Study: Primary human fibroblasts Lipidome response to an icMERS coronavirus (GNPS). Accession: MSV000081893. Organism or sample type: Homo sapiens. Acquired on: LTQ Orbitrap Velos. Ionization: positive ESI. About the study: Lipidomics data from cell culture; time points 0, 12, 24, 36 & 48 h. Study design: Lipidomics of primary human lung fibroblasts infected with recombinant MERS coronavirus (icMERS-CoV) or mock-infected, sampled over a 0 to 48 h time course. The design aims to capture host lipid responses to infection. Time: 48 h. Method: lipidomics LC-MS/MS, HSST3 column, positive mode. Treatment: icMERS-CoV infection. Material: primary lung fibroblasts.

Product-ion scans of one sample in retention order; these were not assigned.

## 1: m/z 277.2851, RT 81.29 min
HIGH (over 20%) at m/z 132.102; 146.131.
MID (5 to 20%) at m/z 259.190.
LOW (up to 5%) at m/z 235.233.

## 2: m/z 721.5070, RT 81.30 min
HIGH (over 20%) at m/z 184.073.
MID (5 to 20%) at m/z 106.895; 185.076.
LOW (up to 5%) at m/z 124.998; 152.074; 155.168; 195.102; 378.677; 464.283; 501.417; 510.182; 522.540; 528.682; 536.719; 612.683; 636.290.

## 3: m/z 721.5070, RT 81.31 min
HIGH (over 20%) at m/z 184.161; 595.637; 661.671; 703.715; 704.733.
MID (5 to 20%) at m/z 353.357; 591.536; 594.772; 603.670; 647.484; 662.756; 663.660; 664.551; 678.795; 686.763; 687.753; 702.969; 705.611.

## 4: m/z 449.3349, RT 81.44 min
HIGH (over 20%) at m/z 141.156; 142.089; 289.078; 290.217; 291.169; 308.220; 391.292; 413.339; 431.401; 432.482; 433.274.
MID (5 to 20%) at m/z 143.189; 307.210; 309.229; 361.356; 389.211; 403.490; 405.701.

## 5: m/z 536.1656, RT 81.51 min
HIGH (over 20%) at m/z 149.045; 281.051; 299.062; 415.036.
MID (5 to 20%) at m/z 167.055; 221.084; 223.064; 239.095; 341.018; 344.976; 359.029; 417.857; 476.870; 503.107.

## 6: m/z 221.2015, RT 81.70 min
HIGH (over 20%) at m/z 203.180.
MID (5 to 20%) at m/z 118.159; 151.126; 163.176; 165.135; 192.242; 193.233.
LOW (up to 5%) at m/z 109.139; 136.952; 177.175; 204.238.

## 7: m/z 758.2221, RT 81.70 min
HIGH (over 20%) at m/z 184.073; 281.051; 299.061; 359.028; 415.036.
MID (5 to 20%) at m/z 149.045; 221.084; 225.042; 239.094; 341.017; 355.069; 429.088; 503.108.
LOW (up to 5%) at m/z 167.055; 344.977.

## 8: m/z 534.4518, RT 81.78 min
HIGH (over 20%) at m/z 516.501; 517.501.
MID (5 to 20%) at m/z 256.265; 332.401; 385.382; 435.458; 446.384; 447.549; 449.247; 471.272; 473.401; 474.564; 475.464; 476.357; 481.338; 491.667.
LOW (up to 5%) at m/z 488.464; 494.172.

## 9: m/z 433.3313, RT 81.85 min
HIGH (over 20%) at m/z 98.984; 208.953; 210.950.
LOW (up to 5%) at m/z 212.947; 320.919.

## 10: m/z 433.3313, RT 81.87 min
HIGH (over 20%) at m/z 141.093; 275.092; 289.131; 320.922; 322.916; 415.346.
MID (5 to 20%) at m/z 85.034; 99.110; 127.065; 208.981; 210.940; 293.219; 307.290; 319.017; 321.889; 375.272; 397.348; 416.311.

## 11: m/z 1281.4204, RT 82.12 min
HIGH (over 20%) at m/z 627.411; 646.400; 837.987; 872.831; 984.732; 1028.445; 1070.033; 1134.561; 1163.340; 1187.463; 1207.798; 1221.469; 1222.201; 1231.588; 1245.421; 1262.091; 1263.468; 1264.394.

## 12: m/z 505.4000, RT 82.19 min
HIGH (over 20%) at m/z 283.060; 445.358; 487.456.
MID (5 to 20%) at m/z 281.156; 282.234; 393.435; 403.313; 417.191; 423.722; 431.465; 443.478; 446.032; 447.460; 463.551; 469.551; 488.316; 489.250; 496.931.

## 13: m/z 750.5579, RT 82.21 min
HIGH (over 20%) at m/z 364.284; 390.306; 690.692; 732.629; 733.709.
MID (5 to 20%) at m/z 361.403; 365.198; 387.156; 392.427; 609.651; 626.782; 652.750; 663.539; 676.340; 691.642; 692.714; 707.736; 714.722.

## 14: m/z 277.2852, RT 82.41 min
HIGH (over 20%) at m/z 132.112; 146.155.
MID (5 to 20%) at m/z 259.216.
LOW (up to 5%) at m/z 221.176; 260.190.

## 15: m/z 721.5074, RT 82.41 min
HIGH (over 20%) at m/z 184.073.
MID (5 to 20%) at m/z 185.077.
LOW (up to 5%) at m/z 108.082; 171.928; 229.808; 259.960; 341.399; 414.478; 421.962; 439.443; 467.228; 507.044; 523.860; 528.672; 595.334; 639.667; 646.016; 654.820.

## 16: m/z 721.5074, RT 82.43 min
HIGH (over 20%) at m/z 595.536; 636.495; 661.604; 662.573; 663.526; 702.798; 703.760; 704.680.
MID (5 to 20%) at m/z 184.048; 535.295; 597.612; 647.427; 658.056; 664.919; 675.875; 685.928; 686.724; 705.626.

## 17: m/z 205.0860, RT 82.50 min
HIGH (over 20%) at m/z 109.117; 119.160; 149.126; 161.171; 164.036; 187.140.
MID (5 to 20%) at m/z 114.983; 121.153; 145.171; 152.117; 167.177.
LOW (up to 5%) at m/z 146.078.

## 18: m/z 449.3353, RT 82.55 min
HIGH (over 20%) at m/z 141.130; 142.027; 290.115; 291.168; 308.230; 309.183; 431.408.
MID (5 to 20%) at m/z 85.087; 143.126; 289.003; 307.229; 375.234; 389.303; 391.346; 403.332; 413.240; 432.237; 433.250.

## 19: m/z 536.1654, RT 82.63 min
HIGH (over 20%) at m/z 149.045; 281.051; 299.061; 415.036.
MID (5 to 20%) at m/z 167.055; 221.084; 223.063; 239.094; 341.018; 344.976; 359.028; 417.856; 476.870; 503.107.

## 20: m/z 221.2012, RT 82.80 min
HIGH (over 20%) at m/z 221.201.
LOW (up to 5%) at m/z 151.122; 160.926; 165.054; 179.106; 192.162; 193.121.

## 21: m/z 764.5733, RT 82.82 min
HIGH (over 20%) at m/z 102.128; 184.073.
MID (5 to 20%) at m/z 106.893; 185.076; 186.077; 225.024; 340.103; 369.304; 499.327; 627.234.
LOW (up to 5%) at m/z 150.077; 187.081; 259.172; 356.954; 558.640; 567.691; 610.005; 686.921.

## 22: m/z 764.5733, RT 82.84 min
HIGH (over 20%) at m/z 184.076; 623.596; 679.342; 704.687; 721.802; 746.681; 747.728.
MID (5 to 20%) at m/z 323.307; 506.415; 508.266; 579.647; 593.042; 640.829; 690.601; 703.529; 728.782; 729.876; 733.233.

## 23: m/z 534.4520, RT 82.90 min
HIGH (over 20%) at m/z 474.556; 498.511; 516.593; 517.540.
MID (5 to 20%) at m/z 323.348; 385.418; 387.329; 439.362; 447.488; 449.495; 450.400; 475.556; 476.406; 477.334; 492.450; 499.376; 501.528; 506.535.

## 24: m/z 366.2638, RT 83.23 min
HIGH (over 20%) at m/z 306.283; 307.235; 330.359; 331.311; 348.357; 349.313.
MID (5 to 20%) at m/z 195.179; 198.085; 240.211; 241.240; 252.742; 255.166; 266.309; 279.300; 305.325; 308.351; 320.306; 322.301.

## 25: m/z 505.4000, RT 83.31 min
HIGH (over 20%) at m/z 445.405; 487.459.
MID (5 to 20%) at m/z 281.062; 283.040; 417.236; 423.428; 446.488; 447.336; 469.431; 488.395; 489.158; 497.295.
LOW (up to 5%) at m/z 298.321; 363.239; 415.158; 458.976; 461.433; 496.216.

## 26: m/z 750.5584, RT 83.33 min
HIGH (over 20%) at m/z 364.338; 387.193; 390.306; 392.299; 690.599; 732.632; 733.678.
MID (5 to 20%) at m/z 361.362; 609.668; 626.707; 632.597; 649.291; 652.750; 674.334; 688.805; 707.595; 714.774; 715.789.

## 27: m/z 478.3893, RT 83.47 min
HIGH (over 20%) at m/z 322.914; 360.838; 419.852.
MID (5 to 20%) at m/z 109.102; 263.898; 304.903.
LOW (up to 5%) at m/z 95.086; 102.128; 291.360; 365.805; 366.385; 388.379; 430.439; 463.435; 478.393.

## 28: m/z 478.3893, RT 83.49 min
HIGH (over 20%) at m/z 419.698; 460.438; 461.372.
MID (5 to 20%) at m/z 277.213; 333.327; 375.273; 378.168; 389.664; 393.448; 404.420; 417.288; 418.370; 420.361; 421.395; 432.495; 435.251; 443.452; 462.394.

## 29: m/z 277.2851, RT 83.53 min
HIGH (over 20%) at m/z 132.124; 146.098.
MID (5 to 20%) at m/z 259.235.
LOW (up to 5%) at m/z 146.857; 221.191.

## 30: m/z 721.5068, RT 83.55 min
HIGH (over 20%) at m/z 595.499; 661.697; 663.727; 685.522; 702.962; 703.864; 704.823; 705.669.
MID (5 to 20%) at m/z 184.109; 309.301; 343.205; 547.584; 567.533; 606.908; 636.415; 662.558; 675.423; 678.063.

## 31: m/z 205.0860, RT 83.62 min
HIGH (over 20%) at m/z 148.985; 187.127; 188.120.
MID (5 to 20%) at m/z 107.124; 109.098; 120.105; 120.956; 145.103; 158.021; 193.212; 203.188.
LOW (up to 5%) at m/z 130.051.

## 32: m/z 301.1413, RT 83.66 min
HIGH (over 20%) at m/z 283.271; 284.222.
MID (5 to 20%) at m/z 151.833; 173.098; 177.174; 201.200; 211.236; 213.101; 241.262; 242.020; 243.030; 245.213; 259.256; 265.044; 287.308.
LOW (up to 5%) at m/z 215.958.

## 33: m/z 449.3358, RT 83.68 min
HIGH (over 20%) at m/z 141.044; 142.156; 289.266; 290.198; 291.242; 308.346; 309.216; 391.301; 431.461.
MID (5 to 20%) at m/z 99.065; 100.109; 307.254; 361.398; 375.274; 389.383; 413.364; 432.350; 433.135.

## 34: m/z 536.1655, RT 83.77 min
HIGH (over 20%) at m/z 149.045; 281.051; 299.061; 415.036.
MID (5 to 20%) at m/z 167.055; 221.084; 223.063; 239.094; 341.017; 344.976; 359.028; 417.856; 476.870; 503.107.

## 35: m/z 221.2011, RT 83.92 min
HIGH (over 20%) at m/z 221.201.
LOW (up to 5%) at m/z 151.122; 160.926; 165.054; 175.111; 179.107; 192.162; 193.121.

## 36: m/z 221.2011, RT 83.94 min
HIGH (over 20%) at m/z 165.005; 203.215; 204.121.
MID (5 to 20%) at m/z 104.137; 133.178; 135.164; 136.074; 147.059; 151.144; 161.103; 162.050; 163.088; 175.092; 177.097; 179.163; 179.904; 193.187.
LOW (up to 5%) at m/z 118.076.

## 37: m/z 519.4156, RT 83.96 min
HIGH (over 20%) at m/z 461.386; 501.478; 502.417.
MID (5 to 20%) at m/z 281.109; 387.329; 389.095; 434.262; 444.482; 445.386; 450.175; 457.539; 459.522; 484.476; 489.489; 503.169.
LOW (up to 5%) at m/z 369.322; 425.454; 483.555.

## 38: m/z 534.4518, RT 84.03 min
HIGH (over 20%) at m/z 474.013; 475.036; 516.512; 517.544.
MID (5 to 20%) at m/z 296.335; 385.224; 431.412; 447.418; 460.330; 476.224; 477.364; 492.778; 498.572; 499.489; 501.478; 515.693; 518.370; 525.480.

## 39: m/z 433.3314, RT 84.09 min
HIGH (over 20%) at m/z 98.984; 208.953; 210.950.
LOW (up to 5%) at m/z 320.918; 322.916.

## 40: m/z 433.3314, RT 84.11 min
HIGH (over 20%) at m/z 275.206; 289.010; 320.900; 322.933; 415.310.
MID (5 to 20%) at m/z 99.103; 127.017; 141.028; 208.948; 210.993; 293.221; 307.220; 318.907; 322.042; 324.004; 345.171; 416.285.
LOW (up to 5%) at m/z 85.114.

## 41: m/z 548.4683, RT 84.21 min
HIGH (over 20%) at m/z 109.101; 133.086; 179.883; 250.872; 323.323; 525.461; 542.691.

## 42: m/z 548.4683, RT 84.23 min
HIGH (over 20%) at m/z 475.554; 488.011; 489.427; 490.458; 530.514; 531.501.
MID (5 to 20%) at m/z 320.359; 456.254; 461.480; 463.366; 471.413; 474.391; 502.931; 503.702; 506.377; 529.871; 539.297; 540.143.

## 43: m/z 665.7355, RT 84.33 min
HIGH (over 20%) at m/z 608.591; 609.486; 646.895; 647.867; 648.789.
MID (5 to 20%) at m/z 553.484; 605.566; 610.149; 630.760.
LOW (up to 5%) at m/z 552.442.

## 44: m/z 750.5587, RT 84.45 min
HIGH (over 20%) at m/z 364.324; 387.227; 390.354; 626.702; 652.870; 690.747; 715.336; 732.782; 733.890.
MID (5 to 20%) at m/z 359.444; 392.366; 601.681; 609.841; 633.401; 663.614; 665.347; 692.615; 707.679.

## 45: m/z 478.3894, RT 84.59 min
HIGH (over 20%) at m/z 322.914; 360.838; 419.852.
MID (5 to 20%) at m/z 281.912; 304.904; 478.393.
LOW (up to 5%) at m/z 95.085; 102.128; 104.072; 106.895; 109.101; 137.132; 140.088; 167.993; 263.901; 291.365; 418.856.

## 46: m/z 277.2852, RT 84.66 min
HIGH (over 20%) at m/z 132.113; 146.173.
MID (5 to 20%) at m/z 259.217.
LOW (up to 5%) at m/z 203.194; 235.244.

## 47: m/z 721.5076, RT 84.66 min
HIGH (over 20%) at m/z 184.073.
MID (5 to 20%) at m/z 185.077.
LOW (up to 5%) at m/z 100.972; 106.893; 116.916; 213.222; 221.955; 232.762; 286.118; 291.778; 300.970; 381.670; 407.896; 429.452; 469.190; 497.728; 576.817; 593.692.

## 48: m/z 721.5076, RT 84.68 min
HIGH (over 20%) at m/z 533.473; 595.507; 661.671; 685.786; 702.962; 703.785; 704.738; 705.582.
MID (5 to 20%) at m/z 184.019; 580.628; 597.567; 633.667; 636.392; 645.816; 663.653; 679.040; 689.550; 691.101.

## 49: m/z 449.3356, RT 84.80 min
HIGH (over 20%) at m/z 141.117; 142.112; 289.287; 290.191; 291.131; 308.326; 309.301; 389.323; 391.390; 431.430; 432.484; 433.265.
MID (5 to 20%) at m/z 143.154; 277.273; 361.375; 403.330; 413.508; 441.048.

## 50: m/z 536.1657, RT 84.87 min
HIGH (over 20%) at m/z 149.045; 281.051; 299.061; 415.036.
MID (5 to 20%) at m/z 167.055; 221.084; 223.063; 239.094; 341.017; 344.976; 359.028; 417.857; 476.869; 503.106.
LOW (up to 5%) at m/z 320.919.

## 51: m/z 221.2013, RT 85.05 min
HIGH (over 20%) at m/z 221.201.
LOW (up to 5%) at m/z 151.122; 160.926; 165.055; 179.107; 192.162; 193.122.

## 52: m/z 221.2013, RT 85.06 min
HIGH (over 20%) at m/z 161.092; 203.101.
MID (5 to 20%) at m/z 121.116; 133.156; 163.171; 165.112; 177.223; 180.104; 185.167; 193.153.
LOW (up to 5%) at m/z 150.139; 178.153; 204.087.

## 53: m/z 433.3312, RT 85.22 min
HIGH (over 20%) at m/z 98.984; 210.949.
MID (5 to 20%) at m/z 208.953.
LOW (up to 5%) at m/z 212.947; 320.919; 322.916.

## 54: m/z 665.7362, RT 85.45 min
HIGH (over 20%) at m/z 608.543; 609.592; 646.864; 647.817.
MID (5 to 20%) at m/z 552.444; 553.398; 630.607; 648.873.
LOW (up to 5%) at m/z 605.652; 607.724; 610.360.

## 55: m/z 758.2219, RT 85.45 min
HIGH (over 20%) at m/z 184.073; 281.051; 299.061; 359.028; 415.036.
MID (5 to 20%) at m/z 149.045; 167.055; 221.084; 225.043; 239.094; 341.017; 355.069; 429.088; 503.107.
LOW (up to 5%) at m/z 285.010; 344.976.

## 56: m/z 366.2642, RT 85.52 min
HIGH (over 20%) at m/z 306.311; 348.267; 349.299.
MID (5 to 20%) at m/z 220.971; 239.205; 264.282; 268.335; 281.174; 309.304; 320.334; 321.301; 322.277; 324.296; 330.209; 331.273.
LOW (up to 5%) at m/z 175.090; 249.298; 274.222.

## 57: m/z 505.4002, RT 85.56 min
HIGH (over 20%) at m/z 445.459; 447.505; 487.533; 488.483; 497.110.
MID (5 to 20%) at m/z 209.260; 283.175; 343.256; 403.464; 417.338; 420.376; 428.830; 431.406; 441.413; 461.353; 462.298; 469.692; 489.278.

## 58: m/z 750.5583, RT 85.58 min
HIGH (over 20%) at m/z 390.324; 626.724; 690.760; 732.733.
MID (5 to 20%) at m/z 361.368; 364.386; 387.237; 392.389; 618.684; 661.621; 665.397; 687.756; 692.621; 693.517; 714.991; 715.758; 720.639; 733.675.

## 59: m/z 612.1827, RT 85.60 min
HIGH (over 20%) at m/z 221.084; 355.069; 356.070; 357.067.
MID (5 to 20%) at m/z 149.045; 222.085; 223.080; 239.094; 241.091; 281.051; 285.009; 287.007; 299.061; 300.062; 301.058; 402.982; 417.034; 491.051.

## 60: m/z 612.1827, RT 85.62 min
HIGH (over 20%) at m/z 355.113; 356.138; 357.098.
MID (5 to 20%) at m/z 371.200; 373.106; 579.138; 593.811; 594.584; 595.500.
LOW (up to 5%) at m/z 221.077; 281.066; 283.105.

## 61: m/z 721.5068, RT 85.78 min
HIGH (over 20%) at m/z 184.073.
MID (5 to 20%) at m/z 185.077; 595.328.
LOW (up to 5%) at m/z 106.895; 115.969; 125.096; 148.984; 588.521; 641.682.

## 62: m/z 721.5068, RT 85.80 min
HIGH (over 20%) at m/z 633.349; 661.315; 703.747; 704.808.
MID (5 to 20%) at m/z 184.113; 437.366; 523.566; 547.483; 573.580; 595.493; 605.693; 645.633; 662.153; 663.496; 675.791; 686.749; 702.924; 713.299.

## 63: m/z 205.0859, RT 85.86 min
HIGH (over 20%) at m/z 121.130; 147.057; 149.059; 161.094; 163.939; 177.156; 187.143; 188.156.
MID (5 to 20%) at m/z 107.113; 123.095; 132.963; 141.017; 144.124; 151.117; 159.177; 163.052; 169.988; 170.981.

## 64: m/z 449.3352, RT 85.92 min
HIGH (over 20%) at m/z 141.091; 142.070; 289.314; 290.222; 291.155; 308.218; 309.322; 389.376; 431.295.
MID (5 to 20%) at m/z 143.168; 307.214; 322.808; 361.177; 391.286; 403.422; 432.185; 433.187; 440.536.

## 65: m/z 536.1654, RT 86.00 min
HIGH (over 20%) at m/z 149.045; 281.051; 299.062; 415.036.
MID (5 to 20%) at m/z 167.055; 221.084; 223.063; 239.095; 341.018; 344.976; 359.028; 417.857; 476.870; 503.107.
LOW (up to 5%) at m/z 320.920.

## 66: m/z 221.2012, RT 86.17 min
HIGH (over 20%) at m/z 221.201.
LOW (up to 5%) at m/z 151.122; 160.927; 165.054; 179.107; 192.162; 193.122.

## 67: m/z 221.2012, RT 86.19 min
HIGH (over 20%) at m/z 118.146; 179.135; 203.244.
MID (5 to 20%) at m/z 139.132; 161.141; 163.190; 165.190.
LOW (up to 5%) at m/z 95.111; 99.068; 135.136; 205.114.

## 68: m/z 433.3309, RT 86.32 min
HIGH (over 20%) at m/z 98.984.
MID (5 to 20%) at m/z 208.953; 210.950.

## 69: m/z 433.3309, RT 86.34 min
HIGH (over 20%) at m/z 275.170; 289.075; 320.964; 322.971; 415.352.
MID (5 to 20%) at m/z 127.104; 141.153; 208.998; 211.065; 293.226; 318.952; 321.933; 323.908; 345.166; 416.343.
LOW (up to 5%) at m/z 307.307; 319.968; 373.337.

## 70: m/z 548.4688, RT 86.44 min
HIGH (over 20%) at m/z 106.874; 204.976; 239.161; 245.048; 412.315; 487.585.

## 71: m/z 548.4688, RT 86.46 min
HIGH (over 20%) at m/z 475.535; 530.492; 531.482.
MID (5 to 20%) at m/z 380.289; 398.227; 418.206; 419.425; 461.178; 463.499; 471.306; 474.524; 488.369; 489.282; 490.300; 491.417; 505.403; 513.546; 520.504.

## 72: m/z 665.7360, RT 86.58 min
HIGH (over 20%) at m/z 608.509; 609.500; 647.004; 647.896.
MID (5 to 20%) at m/z 352.426; 553.378; 607.461; 630.672; 648.852.
LOW (up to 5%) at m/z 552.438; 605.493; 610.377.

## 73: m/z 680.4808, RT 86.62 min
HIGH (over 20%) at m/z 624.532; 662.654; 663.658.
MID (5 to 20%) at m/z 424.412; 593.778; 595.787; 619.663; 620.647; 622.763; 644.618; 645.655; 661.697.
LOW (up to 5%) at m/z 434.419; 481.700; 504.680; 556.593; 610.553; 671.595.

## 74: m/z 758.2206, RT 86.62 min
HIGH (over 20%) at m/z 184.073; 281.051; 299.062; 359.028; 415.036.
MID (5 to 20%) at m/z 149.045; 167.055; 221.084; 225.043; 239.095; 341.017; 355.070; 429.088.
LOW (up to 5%) at m/z 344.975; 503.105.
